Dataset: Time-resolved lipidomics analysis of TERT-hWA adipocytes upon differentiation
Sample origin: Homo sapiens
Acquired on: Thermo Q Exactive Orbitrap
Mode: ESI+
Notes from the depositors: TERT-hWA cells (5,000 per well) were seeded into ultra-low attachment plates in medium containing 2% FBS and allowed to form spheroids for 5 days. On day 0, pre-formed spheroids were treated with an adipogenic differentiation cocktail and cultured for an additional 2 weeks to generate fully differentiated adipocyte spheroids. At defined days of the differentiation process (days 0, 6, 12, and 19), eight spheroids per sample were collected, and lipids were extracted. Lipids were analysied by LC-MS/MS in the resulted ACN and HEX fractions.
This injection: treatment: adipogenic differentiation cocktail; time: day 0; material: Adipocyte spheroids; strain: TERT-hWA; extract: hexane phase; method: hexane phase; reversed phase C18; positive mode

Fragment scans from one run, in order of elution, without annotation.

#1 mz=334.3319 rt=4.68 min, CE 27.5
peakList = [(57.071, 100), (80.949, 87), (71.086, 75), (85.102, 68), (97.008, 67), (82.946, 63), (73.029, 42), (87.045, 33), (164.921, 28), (90.977, 23), (194.113, 22), (169.054, 22), (80.991, 20), (55.921, 19)]

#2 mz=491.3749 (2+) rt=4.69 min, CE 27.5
peakList = [(89.060, 100), (133.086, 85), (177.113, 50), (218.920, 30), (226.952, 24), (97.006, 22), (90.977, 19), (71.086, 18), (82.946, 17), (102.068, 15), (221.139, 14), (87.045, 14), (97.102, 13), (158.965, 12), (146.094, 11), (117.091, 11), (155.099, 10), (946.285, 10), (149.118, 9), (133.780, 9), (264.954, 9), (164.920, 9), (367.802, 9), (85.102, 9), (187.253, 8), (535.480, 8), (360.987, 8), (80.949, 8)]

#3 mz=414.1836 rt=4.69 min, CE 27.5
peakList = [(302.145, 100), (301.142, 53), (189.016, 25), (327.078, 22), (171.006, 19), (90.977, 14), (190.020, 12), (102.128, 12), (97.006, 9), (97.009, 9), (172.009, 9), (310.875, 6), (220.756, 6), (82.946, 5), (119.979, 5), (339.778, 5), (53.984, 5), (88.113, 5), (239.912, 5), (60.964, 5), (79.931, 4), (160.925, 4)]

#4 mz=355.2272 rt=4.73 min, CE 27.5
peakList = [(355.227, 100), (82.946, 10), (90.977, 10), (158.964, 5), (97.007, 3), (91.058, 3), (299.164, 2), (80.949, 2), (103.076, 1), (164.921, 1), (345.068, 1), (338.038, 1), (226.952, 1), (227.814, 1), (275.267, 1), (142.869, 1), (244.755, 1)]

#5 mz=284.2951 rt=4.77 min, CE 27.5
peakList = [(284.295, 100), (164.921, 18), (80.949, 13), (90.977, 6), (147.998, 5), (97.007, 3), (89.060, 2), (109.102, 2), (160.977, 1), (222.970, 1), (250.853, 1), (62.983, 1), (57.071, 1), (275.886, 1), (67.055, 1), (199.864, 1), (243.799, 1)]

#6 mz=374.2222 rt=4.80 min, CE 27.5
peakList = [(374.222, 100), (66.074, 14), (98.985, 9), (97.008, 6), (66.072, 6), (213.185, 5), (306.852, 5), (164.921, 3), (245.118, 3), (174.993, 3), (251.280, 2), (128.023, 2), (245.201, 2), (90.977, 2), (52.015, 2), (130.938, 2), (270.172, 2), (97.879, 2), (301.181, 2), (202.954, 2), (97.102, 2), (216.231, 2), (55.978, 1)]

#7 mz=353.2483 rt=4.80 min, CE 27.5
peakList = [(80.949, 100), (90.977, 96), (57.071, 95), (297.185, 89), (338.220, 56), (158.964, 41), (353.245, 24), (241.123, 17), (216.923, 10), (164.921, 8), (148.936, 6), (97.005, 4), (97.009, 4), (69.071, 3), (123.117, 3), (216.081, 3), (110.039, 2), (278.123, 2), (181.084, 2), (99.859, 2), (336.236, 2), (52.920, 2), (71.086, 2), (153.878, 2), (95.086, 2)]

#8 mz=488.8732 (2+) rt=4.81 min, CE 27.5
peakList = [(216.923, 100), (226.952, 92), (158.964, 65), (90.977, 49), (80.949, 47), (97.007, 13), (294.879, 6), (453.359, 5), (203.899, 4), (299.258, 4), (121.863, 4), (747.065, 4), (573.795, 4), (678.959, 4), (472.886, 3), (175.494, 3), (79.101, 3), (201.387, 3), (89.060, 3), (68.432, 3), (117.411, 3), (118.519, 3), (93.356, 3)]

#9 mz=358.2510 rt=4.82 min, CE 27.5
peakList = [(91.055, 100), (164.921, 66), (149.024, 41), (215.084, 39), (222.880, 25), (97.007, 21), (57.071, 14), (232.908, 10), (340.012, 8), (159.021, 8), (223.867, 8), (343.306, 8), (122.939, 7), (178.213, 6)]

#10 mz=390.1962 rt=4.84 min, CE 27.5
peakList = [(97.008, 100), (80.949, 57), (90.977, 48), (164.921, 40), (111.083, 30), (108.935, 30), (80.875, 27), (118.033, 27)]

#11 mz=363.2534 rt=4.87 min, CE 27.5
peakList = [(90.977, 100), (158.964, 59), (57.071, 20), (251.047, 19), (149.024, 17), (164.921, 6), (226.952, 6), (80.949, 4), (191.071, 4), (97.007, 3), (209.081, 3), (89.060, 3), (311.105, 3), (139.043, 3), (133.086, 2), (294.878, 2), (71.086, 2), (101.061, 1), (97.102, 1), (210.267, 1), (286.317, 1), (116.045, 1), (188.107, 1), (263.028, 1)]

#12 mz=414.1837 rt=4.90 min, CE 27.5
peakList = [(302.145, 100), (65.960, 47), (301.142, 45), (189.016, 22), (171.006, 20), (327.078, 16), (97.006, 14), (190.020, 13), (172.009, 12), (90.977, 10), (102.128, 9), (88.113, 8), (97.009, 7), (343.171, 6), (82.946, 6), (369.126, 6), (51.038, 4), (307.758, 4), (412.021, 4), (186.174, 3), (135.842, 3), (74.915, 3)]

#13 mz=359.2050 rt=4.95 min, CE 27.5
peakList = [(164.921, 100), (222.879, 59), (232.908, 16), (96.922, 8), (97.006, 8), (91.055, 6), (80.949, 5), (149.024, 4), (169.188, 3), (276.307, 3), (351.366, 3), (64.917, 3)]

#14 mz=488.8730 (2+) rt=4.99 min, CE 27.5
peakList = [(216.923, 100), (226.952, 93), (158.964, 60), (90.977, 44), (80.949, 36), (453.358, 10), (97.006, 9), (299.259, 8), (198.957, 8), (229.144, 7), (294.879, 6), (224.876, 5), (164.921, 5), (239.164, 4), (349.015, 4), (278.864, 4), (437.507, 4), (148.935, 3), (541.351, 3), (176.418, 3), (132.584, 3), (139.552, 3), (73.169, 3), (312.782, 3), (244.284, 3), (269.367, 3), (154.357, 3), (72.083, 3)]

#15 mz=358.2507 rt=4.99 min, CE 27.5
peakList = [(91.055, 100), (164.921, 69), (66.003, 45), (149.024, 38), (66.005, 34), (215.084, 34), (222.879, 28), (97.007, 26), (232.908, 21), (275.141, 19), (271.146, 9), (57.071, 9), (301.973, 8), (358.254, 7), (219.077, 7), (96.922, 7), (111.874, 6)]

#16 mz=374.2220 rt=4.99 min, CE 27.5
peakList = [(374.222, 100), (98.985, 21), (213.185, 11), (174.993, 10), (90.977, 8), (97.006, 7), (164.921, 6), (159.043, 5), (156.892, 5), (213.766, 4), (80.949, 4), (135.107, 4)]

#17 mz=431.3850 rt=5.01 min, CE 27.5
peakList = [(158.964, 100), (90.977, 88), (226.952, 51), (65.904, 15), (65.902, 9), (97.006, 6), (95.086, 4), (109.102, 3), (159.968, 3), (227.955, 3), (83.086, 3), (97.102, 3), (164.921, 3), (312.298, 2), (201.213, 2), (250.142, 2), (139.117, 2), (125.096, 2), (60.074, 2)]

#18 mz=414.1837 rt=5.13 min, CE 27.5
peakList = [(302.145, 100), (301.142, 54), (189.016, 36), (171.006, 24), (190.020, 16), (172.009, 15), (327.079, 12), (97.007, 11), (90.977, 9), (369.125, 8), (102.128, 7), (80.949, 6), (212.782, 5), (82.946, 5), (88.113, 5), (98.927, 4), (100.889, 4), (72.974, 4), (247.225, 3), (134.984, 3), (231.064, 3), (99.964, 3), (74.068, 3), (196.110, 3)]

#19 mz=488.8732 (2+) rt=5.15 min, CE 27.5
peakList = [(216.923, 100), (226.952, 89), (158.964, 66), (90.977, 50), (80.949, 44), (453.358, 9), (299.258, 8), (97.008, 7), (229.144, 5), (369.244, 4), (198.957, 4), (352.838, 4), (109.102, 4), (102.128, 4), (306.852, 4), (770.237, 4), (731.014, 3), (442.410, 3), (611.144, 3), (169.816, 3), (148.936, 3), (120.868, 3), (126.569, 3), (454.363, 3), (474.391, 3), (90.566, 3), (149.195, 3), (124.936, 3)]

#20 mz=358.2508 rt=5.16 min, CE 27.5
peakList = [(91.055, 100), (164.921, 99), (65.909, 71), (65.907, 54), (149.024, 48), (215.084, 46), (222.880, 44), (97.006, 36), (275.141, 30), (191.071, 15), (231.078, 12), (209.081, 12), (232.908, 12), (57.071, 12), (317.375, 11), (292.090, 11), (57.896, 10), (354.090, 10), (216.135, 9), (98.097, 9), (87.959, 9), (210.891, 9)]

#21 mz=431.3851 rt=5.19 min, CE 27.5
peakList = [(158.964, 100), (90.977, 87), (226.952, 49), (97.008, 6), (81.071, 5), (312.298, 5), (83.086, 4), (95.086, 4), (107.086, 3), (65.883, 3), (80.949, 3), (159.968, 2), (164.921, 2), (109.102, 2), (315.070, 2), (69.071, 2), (67.999, 2), (137.034, 2), (178.158, 2), (94.129, 2), (168.201, 2)]

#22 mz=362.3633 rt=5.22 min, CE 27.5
peakList = [(90.977, 100), (158.964, 62), (226.952, 9), (129.019, 7), (164.921, 6), (97.007, 6), (80.949, 4), (57.071, 3), (85.102, 3), (71.086, 3), (130.022, 2), (87.045, 2), (241.217, 2), (82.946, 2), (135.088, 2), (186.084, 2), (339.016, 2), (294.879, 2), (266.313, 2), (130.161, 2), (115.076, 2), (80.052, 2), (51.901, 2), (98.886, 1), (55.912, 1)]

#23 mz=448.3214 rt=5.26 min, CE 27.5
peakList = [(448.322, 100), (430.311, 6), (65.896, 3), (158.964, 2), (90.977, 2), (107.967, 1), (97.006, 1), (377.234, 1), (306.852, 1), (65.894, 1), (226.952, 1)]

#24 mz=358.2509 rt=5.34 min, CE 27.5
peakList = [(91.055, 100), (164.921, 55), (97.007, 42), (149.024, 38), (215.084, 37), (222.880, 32), (232.908, 16), (97.010, 12), (191.071, 12), (159.021, 10), (284.962, 8), (289.931, 8), (274.007, 7), (182.007, 7), (57.071, 7), (172.117, 7), (205.136, 7), (236.837, 7), (60.060, 7), (195.103, 7), (90.878, 7), (347.678, 7)]

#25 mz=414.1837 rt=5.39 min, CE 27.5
peakList = [(302.145, 100), (301.142, 49), (189.016, 34), (171.006, 24), (190.020, 12), (97.007, 11), (172.009, 11), (327.078, 10), (102.128, 9), (90.977, 5), (80.949, 4), (82.946, 4), (164.921, 3), (362.200, 3), (190.823, 3), (88.113, 3), (209.899, 2), (83.073, 2)]

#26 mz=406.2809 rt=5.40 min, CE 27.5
peakList = [(66.011, 100), (360.325, 69), (164.921, 36), (222.880, 30), (57.071, 25), (71.086, 23), (97.006, 22), (185.081, 18), (85.102, 13), (97.009, 12), (103.076, 11), (82.946, 11), (96.923, 10), (87.045, 9), (250.923, 9), (86.984, 9), (59.050, 8), (80.949, 8), (131.856, 8), (53.945, 7)]

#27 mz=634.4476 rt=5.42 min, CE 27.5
peakList = [(543.385, 100), (571.379, 46), (226.952, 39), (515.317, 26), (158.965, 16), (65.959, 15), (233.154, 15), (459.254, 10), (473.306, 10), (90.977, 8), (97.008, 6), (65.961, 4), (487.322, 3), (543.428, 3), (461.306, 3), (543.342, 2), (503.274, 2), (90.975, 1), (328.996, 1), (543.416, 1), (250.801, 1), (490.857, 1), (90.107, 1)]

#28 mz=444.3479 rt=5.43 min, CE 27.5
peakList = [(175.016, 100), (97.008, 94), (341.248, 80), (285.186, 56), (399.292, 51), (57.071, 44), (301.120, 29), (222.880, 28), (164.921, 27), (231.079, 26), (239.165, 26), (74.097, 24), (228.790, 23), (240.168, 21), (357.184, 15), (235.074, 11), (293.294, 11), (146.185, 10), (219.131, 10), (107.941, 10), (74.094, 10), (158.171, 10), (156.826, 10), (192.782, 10), (209.007, 9), (184.918, 9), (147.829, 9), (355.677, 9)]

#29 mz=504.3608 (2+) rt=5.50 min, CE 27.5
peakList = [(300.896, 100), (347.177, 87), (232.908, 85), (403.240, 54), (97.007, 36), (164.921, 22), (407.235, 20), (463.297, 17), (459.303, 16), (96.923, 12), (842.192, 9), (334.740, 8), (368.883, 8), (457.256, 7), (80.969, 6), (123.918, 6), (442.774, 6), (115.496, 6), (185.115, 6), (70.946, 6), (123.087, 6)]

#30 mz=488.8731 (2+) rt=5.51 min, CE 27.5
peakList = [(216.923, 100), (226.952, 91), (158.964, 59), (90.977, 44), (80.949, 39), (363.173, 8), (239.165, 8), (307.110, 6), (97.007, 6), (198.957, 5), (294.880, 4), (544.726, 4), (833.159, 3), (232.908, 3), (352.897, 3), (512.742, 3), (433.216, 3), (416.167, 3), (936.508, 3), (311.173, 3), (91.726, 3), (503.917, 3), (346.140, 3), (187.926, 3), (346.055, 3), (331.692, 3), (436.238, 3), (191.819, 2)]

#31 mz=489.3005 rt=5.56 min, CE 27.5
peakList = [(489.301, 100), (216.923, 22), (90.977, 20), (158.965, 18), (226.952, 18), (80.949, 16), (97.007, 3), (363.172, 3), (307.109, 2), (164.921, 2), (148.935, 2), (217.081, 2), (97.009, 1), (119.895, 1), (182.830, 1), (374.922, 1), (171.048, 1), (57.071, 1), (239.042, 1)]

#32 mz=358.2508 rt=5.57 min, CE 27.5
peakList = [(91.055, 100), (66.011, 97), (164.921, 93), (149.024, 54), (222.879, 46), (215.084, 38), (97.006, 19), (232.909, 18), (97.009, 17), (96.923, 8), (256.892, 8), (71.887, 7), (74.097, 7)]

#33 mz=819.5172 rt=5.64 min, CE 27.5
peakList = [(97.008, 100), (429.240, 62), (772.421, 44), (419.157, 43), (757.789, 39), (232.909, 32), (159.061, 32), (156.123, 31)]

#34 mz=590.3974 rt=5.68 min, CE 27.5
peakList = [(363.173, 100), (419.235, 49), (65.944, 44), (489.278, 41), (423.231, 26), (479.293, 20), (545.340, 17), (433.216, 16), (307.110, 15), (475.298, 13), (97.006, 10), (535.356, 7), (65.945, 6), (97.009, 5), (320.338, 4), (336.331, 4), (307.092, 4), (445.526, 4), (110.922, 3), (261.926, 3), (205.067, 3), (67.982, 3), (51.030, 3)]

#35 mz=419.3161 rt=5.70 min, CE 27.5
peakList = [(71.086, 100), (57.071, 47), (85.102, 45), (149.024, 42), (164.921, 15), (97.008, 14), (307.110, 12), (89.060, 9), (363.173, 8), (209.081, 8), (167.034, 8), (191.071, 6), (224.877, 6), (222.880, 6), (251.048, 5), (232.909, 4), (127.149, 3), (133.086, 3), (142.010, 3), (149.118, 3), (115.950, 3), (107.071, 3), (80.949, 3), (147.997, 3), (181.946, 3), (111.013, 3), (94.869, 3), (80.957, 3)]

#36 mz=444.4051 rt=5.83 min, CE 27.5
peakList = [(74.097, 100), (175.016, 7), (97.009, 5), (57.071, 4), (301.121, 3), (97.006, 3), (164.921, 2), (231.079, 2), (90.977, 2), (310.138, 2), (439.374, 2), (139.179, 2), (166.044, 1), (51.015, 1)]

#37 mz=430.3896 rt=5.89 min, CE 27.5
peakList = [(158.964, 100), (90.977, 73), (226.952, 59), (60.082, 14), (311.295, 8), (97.006, 5), (80.949, 3), (294.879, 3), (127.076, 3), (430.389, 1), (248.174, 1), (320.660, 1)]

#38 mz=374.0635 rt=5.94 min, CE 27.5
peakList = [(97.007, 100), (98.985, 99), (174.993, 76), (213.185, 44), (127.076, 37), (172.002, 32), (116.053, 32), (105.920, 32), (90.977, 31), (69.042, 29), (140.057, 29), (143.937, 29), (71.086, 27), (215.926, 27), (60.084, 24)]

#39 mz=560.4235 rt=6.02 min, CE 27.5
peakList = [(102.128, 100), (229.123, 7), (97.007, 6), (60.082, 3), (90.977, 3), (288.922, 3), (99.081, 3), (88.113, 3), (198.066, 2), (255.784, 2)]

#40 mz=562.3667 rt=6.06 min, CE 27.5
peakList = [(363.172, 100), (232.908, 88), (290.867, 52), (97.006, 49), (300.895, 45), (419.235, 37), (164.921, 34), (102.128, 29), (222.879, 28), (97.009, 27), (358.855, 26), (479.290, 25), (489.275, 22), (423.231, 19), (401.032, 17), (560.831, 16), (307.109, 16), (265.754, 14), (222.869, 14), (338.788, 13), (77.919, 13), (356.018, 13), (67.025, 12), (118.136, 12)]

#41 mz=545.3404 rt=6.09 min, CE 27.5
peakList = [(363.173, 100), (307.110, 30), (423.230, 21), (419.235, 20), (433.215, 9), (489.277, 7), (479.294, 7), (367.167, 6), (251.046, 6), (97.007, 4), (57.071, 3), (457.238, 2), (90.977, 2), (415.205, 2), (475.297, 2), (227.047, 2), (414.864, 1), (359.141, 1), (377.153, 1), (424.235, 1), (347.388, 1), (513.299, 1), (280.069, 1), (158.964, 1), (84.910, 1), (75.006, 1), (391.421, 1), (385.070, 1)]

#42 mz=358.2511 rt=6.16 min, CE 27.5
peakList = [(66.023, 100), (91.055, 84), (164.921, 80), (215.084, 50), (149.024, 45), (222.880, 43), (97.007, 33), (275.142, 24), (66.025, 19), (191.070, 14), (209.081, 12), (57.071, 12), (159.021, 11), (125.130, 11), (212.850, 10), (149.018, 9), (231.078, 9)]

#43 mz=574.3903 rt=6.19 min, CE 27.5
peakList = [(66.012, 100), (473.270, 81), (97.008, 37), (216.923, 25), (90.977, 18), (66.014, 17), (448.783, 16), (80.949, 13), (211.124, 12), (520.861, 12), (65.097, 11), (236.833, 11), (68.943, 10), (318.820, 10), (221.114, 10), (311.379, 10), (158.965, 10), (211.956, 10), (117.942, 9), (110.997, 9)]

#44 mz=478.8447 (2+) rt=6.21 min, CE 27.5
peakList = [(216.923, 100), (88.113, 60), (80.949, 52), (226.952, 40), (90.977, 36), (158.964, 33), (71.086, 20), (356.071, 17), (349.184, 15), (97.007, 15), (88.076, 11), (85.102, 10), (206.894, 10), (348.181, 7), (87.045, 7), (300.062, 7), (355.072, 6), (240.099, 5), (187.756, 5), (299.063, 5), (811.943, 5), (81.045, 5), (498.694, 5), (824.541, 4), (89.108, 4), (132.787, 4), (243.319, 4), (198.957, 4)]

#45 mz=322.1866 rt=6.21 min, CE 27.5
peakList = [(97.007, 100), (187.097, 69), (89.060, 53), (151.097, 45), (292.988, 44), (299.063, 42), (80.949, 39), (236.300, 32), (208.971, 31), (113.066, 31)]

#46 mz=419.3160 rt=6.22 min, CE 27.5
peakList = [(71.086, 100), (85.102, 51), (149.024, 50), (57.071, 42), (209.081, 10), (191.071, 7), (167.034, 4), (127.149, 3), (97.007, 3), (164.921, 2), (307.111, 1), (53.003, 1), (59.050, 1), (251.047, 1), (224.877, 1)]

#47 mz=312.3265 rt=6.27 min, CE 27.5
peakList = [(312.327, 100), (66.077, 4), (90.977, 3), (98.985, 2), (107.967, 2), (91.055, 2), (74.097, 2), (97.008, 1), (158.964, 1), (149.024, 1), (159.042, 1), (73.029, 1), (155.048, 1)]

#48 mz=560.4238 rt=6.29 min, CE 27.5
peakList = [(102.128, 100), (97.009, 10), (97.005, 9), (60.082, 5), (296.964, 4), (348.934, 4), (266.142, 4), (96.017, 3), (290.787, 3), (457.061, 3), (65.039, 3), (426.464, 3), (168.856, 3), (324.657, 3), (240.815, 3), (154.918, 3), (100.922, 3)]

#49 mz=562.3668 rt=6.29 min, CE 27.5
peakList = [(66.012, 100), (232.908, 51), (290.867, 46), (300.896, 42), (363.172, 41), (97.008, 28), (222.879, 21), (164.921, 21), (423.230, 18), (66.014, 17), (102.128, 16), (489.276, 15), (419.235, 14), (545.339, 11), (551.206, 11), (114.863, 9)]

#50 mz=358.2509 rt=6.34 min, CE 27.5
peakList = [(91.055, 100), (164.921, 80), (215.084, 45), (149.024, 44), (222.880, 36), (97.007, 26), (232.908, 21), (133.004, 10), (349.849, 10), (197.919, 9), (228.872, 9), (164.144, 9), (155.963, 9), (67.951, 8), (86.105, 8), (128.088, 8)]

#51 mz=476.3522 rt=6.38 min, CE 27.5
peakList = [(347.178, 100), (476.354, 44), (403.240, 29), (407.235, 27), (291.115, 20), (463.298, 11), (459.303, 5), (351.173, 3), (57.071, 3), (52.928, 2), (235.052, 2), (97.008, 2), (430.312, 2), (448.322, 2), (222.880, 2), (89.060, 1), (133.086, 1)]
